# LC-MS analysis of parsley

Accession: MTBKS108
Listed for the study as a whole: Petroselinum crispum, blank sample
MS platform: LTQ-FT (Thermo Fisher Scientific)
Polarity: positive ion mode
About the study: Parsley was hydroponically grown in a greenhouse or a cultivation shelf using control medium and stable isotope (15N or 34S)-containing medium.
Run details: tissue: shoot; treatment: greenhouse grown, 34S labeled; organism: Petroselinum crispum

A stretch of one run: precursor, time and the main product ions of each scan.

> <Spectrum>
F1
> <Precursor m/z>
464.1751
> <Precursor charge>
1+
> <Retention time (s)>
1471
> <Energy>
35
Product m/z intensity
-----------------------
170.0898    0.05
314.1996    0.09
332.1025    1.00
446.1934    0.08

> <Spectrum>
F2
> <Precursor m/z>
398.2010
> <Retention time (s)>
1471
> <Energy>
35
Product m/z intensity
-----------------------
131.9604    1.00
236.2010    0.17
267.0699    0.05
310.1596    0.09
380.2064    0.11
383.0736    0.05

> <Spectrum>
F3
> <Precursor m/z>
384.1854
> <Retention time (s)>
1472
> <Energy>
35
Product m/z intensity
-----------------------
132.0314    1.00

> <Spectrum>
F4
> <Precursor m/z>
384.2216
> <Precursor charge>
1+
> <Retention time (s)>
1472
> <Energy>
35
Product m/z intensity
-----------------------
132.0027    1.00
132.9690    0.56
250.0191    0.04
253.9729    0.09
322.8221    0.05
339.1962    0.07
367.0581    0.16
367.8394    0.05

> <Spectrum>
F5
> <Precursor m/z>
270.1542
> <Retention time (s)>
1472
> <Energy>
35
Product m/z intensity
-----------------------
137.9866    0.12
152.9805    0.06
171.9794    0.31
252.0986    1.00
253.0420    0.25

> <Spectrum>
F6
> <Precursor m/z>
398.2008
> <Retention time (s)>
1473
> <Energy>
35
Product m/z intensity
-----------------------
132.0704    1.00
236.1601    0.07

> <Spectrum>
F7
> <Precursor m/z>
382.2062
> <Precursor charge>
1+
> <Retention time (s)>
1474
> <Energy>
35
Product m/z intensity
-----------------------
131.9307    1.00
133.0596    0.82
220.9745    0.16
263.1542    0.04
335.1416    0.06
338.2957    0.13
354.1580    0.04
365.0239    0.21
366.2154    0.07
373.9513    0.05

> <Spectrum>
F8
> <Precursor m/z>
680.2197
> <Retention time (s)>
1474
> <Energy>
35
Product m/z intensity
-----------------------
208.7534    0.12
271.2388    0.13
297.9414    0.13
298.9057    0.56
322.9769    0.17
353.2354    0.13
365.1392    0.29
453.0201    0.12
454.9148    0.39
470.8958    0.15
477.0550    0.16
488.0234    0.15
496.1066    0.17
496.9627    0.13
512.2518    0.27
534.2215    0.25
592.3162    0.15
662.4642    1.00

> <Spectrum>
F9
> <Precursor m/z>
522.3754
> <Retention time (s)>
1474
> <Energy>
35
Product m/z intensity
-----------------------
165.0383    0.51
177.0137    0.11
263.0483    0.15
323.3127    0.15
324.8613    0.14
340.9388    0.11
346.2407    0.45
357.3585    0.12
360.2613    0.16
362.2769    0.13
373.2245    0.11
391.1257    1.00
404.3502    0.17
414.3066    0.14
477.3719    0.12
486.4294    0.13
504.0001    0.18
505.3196    0.43

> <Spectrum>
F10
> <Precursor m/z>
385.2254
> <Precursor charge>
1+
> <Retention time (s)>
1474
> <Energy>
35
Product m/z intensity
-----------------------
131.9474    1.00
133.0729    0.56
134.0158    0.05
254.0122    0.19
339.0657    0.05
367.0297    0.19

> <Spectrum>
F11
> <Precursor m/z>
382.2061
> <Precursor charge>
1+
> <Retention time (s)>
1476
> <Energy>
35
Product m/z intensity
-----------------------
132.0340    1.00
132.9913    0.75
221.0771    0.05
365.1349    0.12
366.3125    0.04

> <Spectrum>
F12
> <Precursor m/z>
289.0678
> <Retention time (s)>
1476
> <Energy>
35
Product m/z intensity
-----------------------
121.9859    0.10
126.9164    0.09
142.0193    0.16
163.1127    0.06
174.9226    0.08
184.9586    0.09
188.9647    0.07
203.0118    0.05
215.0358    0.07
224.9924    0.20
227.0779    0.07
229.2313    0.06
231.1306    0.07
243.0720    0.27
256.9613    0.12
270.1159    0.37
271.1285    1.00
272.0363    0.06

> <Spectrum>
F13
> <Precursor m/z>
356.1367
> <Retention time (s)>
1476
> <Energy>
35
Product m/z intensity
-----------------------
147.9814    0.04
176.0109    0.32
177.0241    0.18
193.9440    1.00
338.2103    0.13

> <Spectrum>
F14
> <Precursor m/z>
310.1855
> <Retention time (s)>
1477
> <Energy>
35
Product m/z intensity
-----------------------
132.0085    0.94
163.9379    0.33
164.9084    0.05
181.0244    1.00
235.1126    0.22
250.7548    0.05
291.9975    0.46
293.0239    0.06
301.1917    0.04

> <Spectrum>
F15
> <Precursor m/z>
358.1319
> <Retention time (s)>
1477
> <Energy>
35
Product m/z intensity
-----------------------
151.1297    0.08
178.9911    0.22
195.9450    1.00
227.0028    0.07
340.1242    0.12

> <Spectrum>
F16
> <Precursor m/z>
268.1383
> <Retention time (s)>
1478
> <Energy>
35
Product m/z intensity
-----------------------
89.0198     0.79
133.1681    0.06
136.0095    0.62
151.1501    0.06
169.9471    0.59
182.1474    0.08
207.9766    0.05
211.9209    0.12
221.9776    0.21
222.9640    0.06
226.9257    0.06
232.2347    0.11
233.0287    0.07
240.2156    0.05
244.9356    0.05
250.0584    1.00
250.8209    0.87
252.1115    0.06

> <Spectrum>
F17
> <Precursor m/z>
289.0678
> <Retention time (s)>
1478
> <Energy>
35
Product m/z intensity
-----------------------
121.8844    0.07
127.0368    0.06
142.0494    0.13
142.9448    0.09
170.9983    0.06
175.0945    0.09
185.0461    0.15
203.1422    0.06
204.1566    0.07
217.0474    0.07
225.0335    0.16
227.1182    0.06
228.9406    0.09
243.0870    0.15
253.2087    0.10
270.0491    0.30
271.0912    1.00
272.2451    0.15

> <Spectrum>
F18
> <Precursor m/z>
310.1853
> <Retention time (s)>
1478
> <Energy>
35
Product m/z intensity
-----------------------
132.0255    0.89
164.0063    0.24
181.0398    1.00
235.1279    0.14
264.0603    0.04
292.0839    0.33
293.0544    0.04

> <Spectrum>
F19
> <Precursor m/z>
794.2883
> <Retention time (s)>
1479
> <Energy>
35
Product m/z intensity
-----------------------
255.0098    0.06
268.9119    0.11
271.1505    0.06
280.8564    0.05
298.9920    0.18
305.0560    0.10
314.9010    0.05
364.2225    0.09
364.8613    0.15
401.2192    0.09
452.7963    0.14
540.8678    0.05
610.1005    0.17
612.1222    0.05
628.1049    1.00
632.2025    0.08
662.9065    0.12
665.3427    0.07

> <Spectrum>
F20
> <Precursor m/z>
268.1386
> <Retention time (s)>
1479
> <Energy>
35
Product m/z intensity
-----------------------
88.8983     1.00
135.9997    0.42
145.9371    0.05
169.9707    0.68
182.0748    0.13
212.2273    0.05
215.0232    0.04
222.1172    0.11
224.1682    0.07
227.0543    0.08
233.0163    0.22
239.2120    0.06
240.1492    0.10
251.9021    0.05

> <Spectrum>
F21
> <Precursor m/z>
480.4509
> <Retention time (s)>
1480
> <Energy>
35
Product m/z intensity
-----------------------
179.2245    0.16
227.0220    0.18
249.1255    0.10
259.1383    0.13
282.1120    0.60
300.2601    0.47
318.1246    1.00
330.9709    0.15
349.2303    0.38
365.2422    0.20
382.1445    0.10
388.0865    0.11
434.2218    0.50
435.2879    0.35
436.3077    0.13
452.0901    0.54
461.9559    0.95
463.0208    0.36

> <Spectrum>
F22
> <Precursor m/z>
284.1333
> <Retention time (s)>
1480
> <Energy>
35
Product m/z intensity
-----------------------
86.9064     0.24
95.0627     0.09
104.8921    1.00
107.0314    0.09
109.0137    0.08
110.9301    0.08
120.9708    0.12
123.1031    0.10
135.1042    0.30
151.8588    0.41
238.1330    0.19
239.1157    0.22
242.2045    0.09
248.8912    0.70
265.2815    0.43
266.1455    0.86
266.8285    0.65
270.1348    0.31

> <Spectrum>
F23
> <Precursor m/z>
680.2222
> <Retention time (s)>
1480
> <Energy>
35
Product m/z intensity
-----------------------
245.0327    0.15
281.1614    0.09
291.1383    0.13
298.7223    0.34
306.9275    0.38
322.6859    0.21
346.7217    0.08
364.9138    1.00
470.8849    0.32
472.2210    0.37
473.1189    0.09
530.4650    0.20
627.3915    0.12
643.8679    0.08
644.9252    0.21
662.3342    0.78
663.0633    0.18
671.5784    0.15

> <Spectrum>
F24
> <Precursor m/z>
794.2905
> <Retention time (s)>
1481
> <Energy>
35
Product m/z intensity
-----------------------
245.9669    0.14
273.0930    0.08
280.7603    0.08
286.3249    0.09
304.3484    0.13
307.3505    0.21
320.9785    0.15
323.2557    0.10
338.0797    0.11
356.6946    0.08
364.7159    1.00
452.4543    0.08
530.5013    0.07
610.1470    0.13
628.1827    0.90
663.2614    0.08
666.8115    0.08
722.8223    0.07

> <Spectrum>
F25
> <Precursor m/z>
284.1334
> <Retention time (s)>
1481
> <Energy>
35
Product m/z intensity
-----------------------
94.9237     0.15
104.9445    0.79
135.1313    0.19
148.9595    0.10
150.1299    0.10
152.1312    0.37
177.1179    0.11
214.0367    0.12
219.8274    0.10
237.9305    0.13
239.2249    0.16
242.2644    0.21
247.1800    0.31
249.0965    0.33
266.1834    1.00
267.1248    0.12
270.0474    0.40
275.0346    0.11

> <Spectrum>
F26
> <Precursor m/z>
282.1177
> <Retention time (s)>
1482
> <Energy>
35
Product m/z intensity
-----------------------
150.1143    0.07
173.0776    0.07
180.0181    0.07
188.1740    0.07
199.9266    0.18
205.2516    0.12
217.2764    0.09
222.2279    0.13
222.9891    0.07
227.1762    0.09
235.7960    0.38
239.1529    0.14
246.0805    0.08
250.1808    0.15
251.0869    0.11
264.0830    1.00
266.0746    0.25
273.1564    0.22

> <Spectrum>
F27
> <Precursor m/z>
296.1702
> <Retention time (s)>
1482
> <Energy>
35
Product m/z intensity
-----------------------
132.0103    0.14
176.1609    0.10
204.2265    0.09
210.0493    0.36
218.1724    0.10
231.1725    0.08
236.1436    0.15
237.0165    0.15
249.9534    0.08
251.1456    0.19
252.1641    0.08
260.2703    0.17
261.0250    0.06
267.7396    0.08
268.9951    0.08
278.0387    1.00
278.8325    0.54
286.8607    0.52

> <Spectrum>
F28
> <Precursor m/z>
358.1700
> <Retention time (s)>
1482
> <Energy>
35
Product m/z intensity
-----------------------
150.9839    0.69
179.0261    0.18
196.0078    1.00
226.9615    0.10
294.8439    0.05
313.1638    0.05
340.2822    0.25

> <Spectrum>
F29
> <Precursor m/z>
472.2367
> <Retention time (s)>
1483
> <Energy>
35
Product m/z intensity
-----------------------
160.9180    0.26
179.1285    0.32
258.9888    0.21
264.0269    0.66
295.1009    0.59
323.0478    0.25
339.9432    0.21
340.9935    0.33
341.9650    0.24
343.1549    0.23
354.1166    0.52
384.1081    0.19
399.2568    0.27
424.2390    0.24
426.7982    0.17
436.2441    0.22
454.2511    1.00
455.3624    0.20

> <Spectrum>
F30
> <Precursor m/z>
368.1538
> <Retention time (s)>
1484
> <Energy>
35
Product m/z intensity
-----------------------
131.9513    0.31
141.9694    0.04
164.0808    0.11
170.0687    0.67
181.0747    0.15
188.1139    1.00
206.0075    0.06
293.1210    0.10
350.2924    0.07

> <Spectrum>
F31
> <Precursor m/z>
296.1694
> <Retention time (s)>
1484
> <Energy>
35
Product m/z intensity
-----------------------
132.0384    0.10
133.9904    0.11
154.0515    0.10
175.9923    0.21
180.8615    0.11
210.1187    1.00
227.2709    0.08
232.2104    0.10
236.1309    0.40
250.0736    0.38
251.0275    0.41
252.0331    0.31
255.0535    0.08
260.8442    0.18
268.0700    0.08
278.1442    0.91
278.9524    0.98
281.2698    0.08

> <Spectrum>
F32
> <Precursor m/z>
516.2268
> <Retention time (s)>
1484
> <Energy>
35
Product m/z intensity
-----------------------
163.0470    0.07
190.2410    0.06
205.0615    1.00
307.0729    0.06
317.9047    0.07
329.8166    0.11
336.1213    0.29
337.3016    0.08
349.0981    0.08
351.2390    0.06
355.2071    0.06
366.8185    0.39
368.4208    0.07
384.8413    0.30
397.2888    0.10
404.3160    0.05
480.4361    0.10
498.1387    0.24

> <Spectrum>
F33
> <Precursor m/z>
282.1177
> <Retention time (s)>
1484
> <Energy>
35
Product m/z intensity
-----------------------
120.0731    0.09
131.9911    0.12
181.1058    0.11
193.0929    0.18
199.9270    1.00
222.1085    0.21
224.0139    0.09
235.0549    0.09
236.0910    0.62
237.1279    0.38
240.2016    0.20
246.1160    0.20
253.8341    0.12
264.0821    1.00
266.1204    0.52
267.1245    0.30
267.9764    0.10
273.7100    0.28

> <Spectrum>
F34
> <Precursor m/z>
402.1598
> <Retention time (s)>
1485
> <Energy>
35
Product m/z intensity
-----------------------
138.8659    0.06
204.9825    1.00
240.0239    0.04
384.1169    0.05

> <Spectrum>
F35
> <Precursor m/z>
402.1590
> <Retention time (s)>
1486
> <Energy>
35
Product m/z intensity
-----------------------
186.8194    0.05
205.0561    1.00
222.0000    0.06
240.0634    0.08
383.8634    0.07
393.3416    0.05

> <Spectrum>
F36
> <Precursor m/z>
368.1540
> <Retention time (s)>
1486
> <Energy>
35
Product m/z intensity
-----------------------
132.0698    0.20
164.0083    0.08
170.0654    0.71
181.1138    0.20
188.0893    1.00
206.1149    0.07
293.1067    0.10
350.0550    0.05

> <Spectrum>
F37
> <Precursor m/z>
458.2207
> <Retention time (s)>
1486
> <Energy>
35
Product m/z intensity
-----------------------
132.1186    0.45
147.0743    0.05
165.0970    0.09
189.0207    0.15
291.0064    0.15
309.0722    1.00
320.0534    0.07
320.8253    0.14
327.1330    0.13
329.2731    0.04
338.8269    0.27
359.2657    0.07
395.2725    0.04
412.8897    0.17
438.1469    0.04
439.8660    0.09
440.5312    0.05
449.0403    0.08

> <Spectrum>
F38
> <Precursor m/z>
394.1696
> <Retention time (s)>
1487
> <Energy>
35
Product m/z intensity
-----------------------
151.0628    0.12
179.1284    0.23
197.0269    1.00
215.1732    0.11
232.1428    0.34
238.1211    0.09
245.2123    0.16
262.9710    0.24
265.1140    0.10
322.6638    0.26
332.1191    0.12
348.1050    0.45
357.8569    0.15
359.0373    0.45
363.8427    0.20
366.2657    0.15
376.0833    0.38
377.2712    0.09

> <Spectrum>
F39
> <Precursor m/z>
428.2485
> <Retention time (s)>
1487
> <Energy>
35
Product m/z intensity
-----------------------
132.0478    1.00
134.9938    0.68
135.8456    0.05
266.0737    0.07
282.7583    0.09
286.9745    0.06
296.1352    0.07
296.8023    0.43
305.9460    0.04
340.1548    0.06
409.6939    0.11
410.4012    0.11

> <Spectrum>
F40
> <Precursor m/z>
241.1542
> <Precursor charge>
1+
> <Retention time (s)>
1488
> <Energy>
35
Product m/z intensity
-----------------------
83.9512     0.20
128.0094    0.28
143.9788    0.15
164.0774    0.07
167.9946    0.04
196.0383    1.00
213.1878    0.04
223.0029    0.37

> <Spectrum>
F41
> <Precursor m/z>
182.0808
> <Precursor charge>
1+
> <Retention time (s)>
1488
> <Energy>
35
Product m/z intensity
-----------------------
135.9418    0.24
164.9416    1.00

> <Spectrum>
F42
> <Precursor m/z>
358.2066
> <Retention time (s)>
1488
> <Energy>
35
Product m/z intensity
-----------------------
151.0573    1.00
195.9782    0.11
313.0978    0.11
340.2008    0.05

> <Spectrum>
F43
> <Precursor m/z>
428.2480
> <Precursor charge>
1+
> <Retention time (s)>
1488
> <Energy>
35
Product m/z intensity
-----------------------
132.0945    1.00
135.0186    0.56
247.2964    0.06
279.0630    0.06
296.0314    0.07
296.9034    0.48
309.8664    0.06
340.2016    0.04
392.2693    0.04
410.1546    0.23

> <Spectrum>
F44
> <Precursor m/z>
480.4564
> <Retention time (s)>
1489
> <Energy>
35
Product m/z intensity
-----------------------
165.0368    0.16
182.0436    1.00
183.0834    0.26
186.2397    0.14
200.9945    0.13
230.9240    0.14
282.1125    0.60
300.2741    0.66
309.8676    0.22
318.1572    0.62
319.1784    0.15
335.4029    0.13
362.0414    0.39
363.0564    0.12
393.2242    0.42
452.2235    0.15
462.1246    0.97
463.2946    0.16

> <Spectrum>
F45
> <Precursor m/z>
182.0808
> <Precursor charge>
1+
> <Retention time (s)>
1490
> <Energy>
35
Product m/z intensity
-----------------------
135.9786    0.26
164.9352    1.00

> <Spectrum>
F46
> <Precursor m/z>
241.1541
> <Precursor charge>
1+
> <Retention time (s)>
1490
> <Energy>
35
Product m/z intensity
-----------------------
84.0260     0.23
128.1007    0.31
144.0832    0.16
164.0863    0.11
168.0093    0.05
196.0144    1.00
213.1293    0.06
223.0063    0.45

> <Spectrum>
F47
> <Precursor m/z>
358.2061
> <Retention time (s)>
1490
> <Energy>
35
Product m/z intensity
-----------------------
151.0802    1.00
196.0585    0.06
313.2162    0.07
340.6915    0.05

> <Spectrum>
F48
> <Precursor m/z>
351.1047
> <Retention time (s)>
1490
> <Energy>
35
Product m/z intensity
-----------------------
277.0598    0.06
289.0155    0.12
315.0960    0.08
319.1030    0.09
323.3145    0.05
333.1491    1.00
334.1729    0.05

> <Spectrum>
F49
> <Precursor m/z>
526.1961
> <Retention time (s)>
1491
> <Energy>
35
Product m/z intensity
-----------------------
157.0911    0.08
165.0139    0.22
182.1506    1.00
183.0037    0.25
247.0567    0.07
319.8784    0.08
323.3470    0.09
333.3312    0.08
344.9065    0.32
351.3753    0.11
353.2983    0.07
374.4080    0.13
378.1274    0.18
392.1505    0.07
408.2260    0.10
435.8892    0.12
440.2847    0.09
508.1901    0.12

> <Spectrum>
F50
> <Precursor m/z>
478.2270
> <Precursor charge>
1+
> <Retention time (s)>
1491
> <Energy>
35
Product m/z intensity
-----------------------
165.0191    0.19
182.0004    1.00

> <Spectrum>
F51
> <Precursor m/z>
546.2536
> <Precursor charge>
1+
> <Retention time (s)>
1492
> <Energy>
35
Product m/z intensity
-----------------------
165.0210    0.11
182.0612    1.00
527.9468    0.34

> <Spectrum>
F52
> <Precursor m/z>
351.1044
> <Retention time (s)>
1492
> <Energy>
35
Product m/z intensity
-----------------------
187.0725    0.05
189.1422    0.06
252.9635    0.06
256.1905    0.06
287.0252    0.09
288.8132    0.05
305.1886    0.05
307.1541    0.05
333.1158    1.00
336.3022    0.05

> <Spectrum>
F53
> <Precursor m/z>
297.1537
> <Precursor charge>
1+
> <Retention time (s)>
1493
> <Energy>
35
Product m/z intensity
-----------------------
99.0247     0.09
134.9283    0.33
211.0052    0.06
251.0752    0.05
253.2468    0.10
261.2974    0.05
279.1266    1.00
280.0385    0.26
281.2165    0.59
288.0372    0.06

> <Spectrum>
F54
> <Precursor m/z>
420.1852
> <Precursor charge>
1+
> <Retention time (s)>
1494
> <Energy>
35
Product m/z intensity
-----------------------
136.0522    0.06
165.0476    0.15
181.9790    1.00

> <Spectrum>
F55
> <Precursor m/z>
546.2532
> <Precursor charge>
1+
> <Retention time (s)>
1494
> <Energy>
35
Product m/z intensity
-----------------------
164.9264    0.19
182.0045    1.00
343.8822    0.04
365.1383    0.04
527.9135    0.56

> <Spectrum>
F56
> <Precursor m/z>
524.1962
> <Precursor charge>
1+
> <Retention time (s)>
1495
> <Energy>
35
Product m/z intensity
-----------------------
165.0848    0.14
181.9756    1.00
183.0249    0.15
296.0941    0.04
300.3276    0.05
317.2592    0.05
326.1401    0.05
331.9692    0.06
336.0907    0.05
337.0900    0.05
341.1881    0.04
342.3982    0.04
345.0035    0.06
397.4617    0.05
459.6874    0.04
508.1834    0.07
509.3903    0.04

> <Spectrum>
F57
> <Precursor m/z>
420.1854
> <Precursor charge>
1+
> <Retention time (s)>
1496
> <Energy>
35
Product m/z intensity
-----------------------
135.9862    0.08
164.9135    0.15
182.0287    1.00

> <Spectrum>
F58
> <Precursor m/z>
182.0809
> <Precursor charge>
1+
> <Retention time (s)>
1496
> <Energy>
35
Product m/z intensity
-----------------------
136.9818    0.22
165.0853    0.14
165.9834    1.00

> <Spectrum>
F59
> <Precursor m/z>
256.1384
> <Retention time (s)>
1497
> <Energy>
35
Product m/z intensity
-----------------------
120.9753    0.09
122.1006    0.14
124.1459    0.16
129.8744    0.37
152.9876    0.08
155.1445    0.08
156.0917    0.09
178.0271    0.09
184.1761    0.09
196.0420    0.28
208.1989    0.07
210.1343    1.00
212.1466    0.20
221.0662    0.14
228.1730    0.40
238.1390    0.86
238.9701    0.87
246.8990    0.12

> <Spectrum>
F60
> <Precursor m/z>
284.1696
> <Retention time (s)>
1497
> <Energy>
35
Product m/z intensity
-----------------------
95.0932     0.17
104.9505    0.14
108.9528    0.15
109.9173    0.11
134.9516    0.18
152.0142    0.64
182.0422    0.12
238.1421    0.42
239.0504    0.18
240.1187    0.15
247.1227    0.19
248.2000    0.47
249.0103    1.00
265.1678    0.25
266.0339    0.74
267.0226    0.17
270.1246    0.38
275.0894    0.12

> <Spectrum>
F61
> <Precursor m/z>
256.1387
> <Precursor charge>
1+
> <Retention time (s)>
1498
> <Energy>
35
Product m/z intensity
-----------------------
123.8471    0.13
130.0494    0.26
156.1611    0.11
182.1747    0.04
196.1244    0.13
208.1654    0.06
210.1828    0.39
212.1065    0.16
214.1199    0.15
214.9370    0.04
220.1586    0.13
228.0680    0.18
238.1440    1.00
238.9781    0.74
246.9679    0.04

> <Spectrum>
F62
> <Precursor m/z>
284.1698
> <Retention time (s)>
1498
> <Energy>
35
Product m/z intensity
-----------------------
94.9954     0.27
121.0051    0.11
123.1167    0.09
135.0620    0.22
135.9200    0.15
137.0670    0.09
151.9695    0.48
156.0122    0.12
195.0362    0.12
224.0656    0.22
238.0497    0.53
238.9375    0.62
240.2263    0.14
242.2116    0.09
248.2688    0.56
249.0806    0.54
266.0825    1.00
270.1117    0.57

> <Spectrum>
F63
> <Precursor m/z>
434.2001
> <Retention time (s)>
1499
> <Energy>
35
Product m/z intensity
-----------------------
135.9518    0.07
146.9532    0.06
165.0679    0.14
181.9893    0.91
185.0837    0.04
203.0457    0.22
213.0101    0.09
302.1475    1.00
335.1761    0.70
344.1980    0.19
345.2011    0.26
416.1660    0.06

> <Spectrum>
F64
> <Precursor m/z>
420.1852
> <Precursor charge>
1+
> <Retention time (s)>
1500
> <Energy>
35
Product m/z intensity
-----------------------
136.0080    0.09
165.0799    0.16
165.9763    0.18
182.0590    1.00
183.1030    0.94
403.1910    0.05

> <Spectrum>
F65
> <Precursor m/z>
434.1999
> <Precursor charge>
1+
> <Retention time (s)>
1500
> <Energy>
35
Product m/z intensity
-----------------------
136.0285    0.07
165.0651    0.16
182.0693    1.00
203.1314    0.17
213.0558    0.05
302.1505    0.78
335.2076    0.57
344.1504    0.13
345.1332    0.24

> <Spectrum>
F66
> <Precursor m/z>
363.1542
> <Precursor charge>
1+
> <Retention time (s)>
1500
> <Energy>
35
Product m/z intensity
-----------------------
154.0818    0.05
181.9828    1.00
241.1916    0.04
275.2459    0.08
296.7070    0.09
298.0690    0.04
303.2104    0.04
308.9039    0.07
317.2693    0.05
320.3130    0.08
335.2846    0.10
345.1657    0.27

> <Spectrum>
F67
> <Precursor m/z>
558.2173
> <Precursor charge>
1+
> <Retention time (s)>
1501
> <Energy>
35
Product m/z intensity
-----------------------
164.9752    0.13
181.9186    1.00
540.1353    0.11

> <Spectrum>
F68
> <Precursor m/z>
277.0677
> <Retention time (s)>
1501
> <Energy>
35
Product m/z intensity
-----------------------
148.0292    0.04
176.8288    0.06
231.0203    0.12
235.0974    1.00
259.2303    0.38

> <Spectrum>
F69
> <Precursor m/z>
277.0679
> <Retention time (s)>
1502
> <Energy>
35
Product m/z intensity
-----------------------
176.9378    0.07
230.9610    0.08
235.0893    1.00
258.0820    0.10
259.1601    0.27

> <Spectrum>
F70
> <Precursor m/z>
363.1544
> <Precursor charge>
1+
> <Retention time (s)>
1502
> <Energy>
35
Product m/z intensity
-----------------------
135.8666    0.36
165.0800    0.17
182.0319    1.00
201.1326    0.27
203.0935    0.08
223.8524    0.05
257.2847    0.06
258.9102    0.06
260.0197    0.06
263.0393    0.07
275.0218    0.10
302.3384    0.10
317.0461    0.25
317.8003    0.07
327.1638    0.17
331.2599    0.07
345.0159    0.49
346.1671    0.14

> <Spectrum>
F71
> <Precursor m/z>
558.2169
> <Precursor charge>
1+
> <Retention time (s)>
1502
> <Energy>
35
Product m/z intensity
-----------------------
164.9652    0.15
181.9493    1.00
540.1108    0.08

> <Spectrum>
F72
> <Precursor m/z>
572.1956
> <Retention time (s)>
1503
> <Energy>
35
Product m/z intensity
-----------------------
164.9609    0.13
182.0379    1.00

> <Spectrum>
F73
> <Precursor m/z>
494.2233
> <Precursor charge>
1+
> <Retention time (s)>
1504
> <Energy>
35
Product m/z intensity
-----------------------
151.0500    1.00
165.0074    0.08
182.0000    0.44
261.0356    0.05
279.1236    0.04
296.8586    0.04
312.3684    0.12
313.0286    0.40
331.9763    0.05
476.2785    0.07

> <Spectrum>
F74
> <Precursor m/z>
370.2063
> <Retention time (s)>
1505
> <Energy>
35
Product m/z intensity
-----------------------
132.0189    1.00
165.0318    0.04
182.1647    0.10
183.0149    0.09
208.0215    0.17
324.3884    0.06
352.0412    0.13
353.2231    0.05
